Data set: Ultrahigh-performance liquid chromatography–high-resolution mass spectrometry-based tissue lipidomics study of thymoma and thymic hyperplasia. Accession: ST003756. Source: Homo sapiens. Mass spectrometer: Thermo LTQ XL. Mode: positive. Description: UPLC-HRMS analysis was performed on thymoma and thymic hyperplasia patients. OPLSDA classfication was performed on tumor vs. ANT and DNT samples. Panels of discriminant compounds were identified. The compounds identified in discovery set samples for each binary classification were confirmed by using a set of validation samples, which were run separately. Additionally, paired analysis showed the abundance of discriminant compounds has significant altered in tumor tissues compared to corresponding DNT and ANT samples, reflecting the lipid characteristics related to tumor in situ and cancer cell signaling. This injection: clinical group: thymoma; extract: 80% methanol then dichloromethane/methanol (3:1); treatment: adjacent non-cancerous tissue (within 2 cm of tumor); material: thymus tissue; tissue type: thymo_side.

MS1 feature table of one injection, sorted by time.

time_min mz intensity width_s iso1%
0.10 132.138 8.0e3 24 -
0.26 132.101 6.3e4 5 -
0.34 132.101 6.8e4 11 -
0.46 1034.813 3.2e4 4 -
0.46 1034.564 2.9e4 4 -
0.46 615.555 5.2e3 4 -
0.47 577.347 2.8e4 4 47
0.47 658.409 9.4e3 5 -
0.49 555.334 3.3e4 4 -
0.49 599.359 3.0e4 4 -
0.49 533.320 2.4e4 4 -
0.49 511.307 2.3e4 4 -
0.49 258.110 1.4e4 12 -
0.49 522.200 1.2e4 5 -
0.49 606.384 1.1e4 7 -
0.49 599.863 9.7e3 6 -
0.52 432.278 4.7e4 6 -
0.52 358.200 4.1e4 5 -
0.52 146.117 3.8e4 4 -
0.52 157.169 3.2e4 5 -
0.52 476.304 3.0e4 5 -
0.52 106.085 2.9e4 5 -
0.52 481.258 2.8e4 5 -
0.52 229.155 2.6e4 5 -
0.52 143.048 2.4e4 5 -
0.52 520.330 2.1e4 5 -
0.52 241.154 1.8e4 6 -
0.52 525.284 1.8e4 4 -
0.52 265.111 1.3e4 5 -
0.52 439.152 1.1e4 5 -
0.52 203.139 1.0e4 5 -
0.52 342.130 8.7e3 5 -
0.54 437.233 4.9e4 4 -
0.54 169.985 4.1e4 4 -
0.54 566.885 4.1e4 4 -
0.54 268.180 3.7e4 4 -
0.54 393.212 3.7e4 4 -
0.54 198.738 2.7e4 4 -
0.54 216.922 2.7e4 4 -
0.54 409.186 2.4e4 5 -
0.54 160.133 2.4e4 4 -
0.54 437.240 2.2e4 5 -
0.54 203.150 2.2e4 5 -
0.54 305.960 2.1e4 4 -
0.54 246.170 2.0e4 7 -
0.54 239.225 1.9e4 4 -
0.54 794.939 1.9e4 5 -
0.54 432.281 1.8e4 12 -
0.54 488.869 1.6e4 4 -
0.54 702.859 1.6e4 4 -
0.54 354.893 1.5e4 4 -
0.54 144.101 1.4e4 7 -
0.54 122.080 1.2e4 6 -
0.54 241.430 9.8e3 5 -
0.54 608.384 9.3e3 7 -
0.54 129.102 8.5e3 5 -
0.54 196.774 8.3e3 5 -
0.55 365.156 6.0e4 6 -
0.55 148.003 5.8e4 6 -
0.55 300.201 5.7e4 6 -
0.55 139.050 5.5e4 5 -
0.55 340.156 5.1e4 4 -
0.55 321.130 4.6e4 5 -
0.55 196.854 4.5e4 5 -
0.55 376.330 4.3e4 4 -
0.55 582.859 3.9e4 4 -
0.55 368.870 3.6e4 4 -
0.55 173.078 3.2e4 4 -
0.55 292.180 3.2e4 5 -
0.55 378.898 3.0e4 4 -
0.55 277.104 2.6e4 5 -
0.55 136.048 2.3e4 4 -
0.55 155.079 2.3e4 4 -
0.55 439.189 2.1e4 4 -
0.55 191.040 2.1e4 4 -
0.55 497.233 2.1e4 5 -
0.55 462.859 1.7e4 4 -
0.55 208.131 1.5e4 4 -
0.55 232.153 1.4e4 6 -
0.55 297.193 1.4e4 5 -
0.55 240.180 1.2e4 4 -
0.55 188.128 1.2e4 5 -
0.55 191.076 1.1e4 6 -
0.55 146.165 1.0e4 6 -
0.55 538.273 9.9e3 6 -
0.55 578.373 7.5e3 5 -
0.57 127.122 5.2e4 6 -
0.57 104.111 4.6e4 7 -
0.57 106.049 4.0e4 8 -
0.57 172.133 3.5e4 4 -
0.57 331.208 3.0e4 4 -
0.57 453.207 2.8e4 5 -
0.57 242.925 2.6e4 5 -
0.57 133.060 2.5e4 10 -
0.57 326.886 2.5e4 6 -
0.57 290.211 2.4e4 5 -
0.57 306.263 2.3e4 4 -
0.57 235.181 2.3e4 7 -
0.57 266.172 2.1e4 4 -
0.57 541.210 1.8e4 6 -
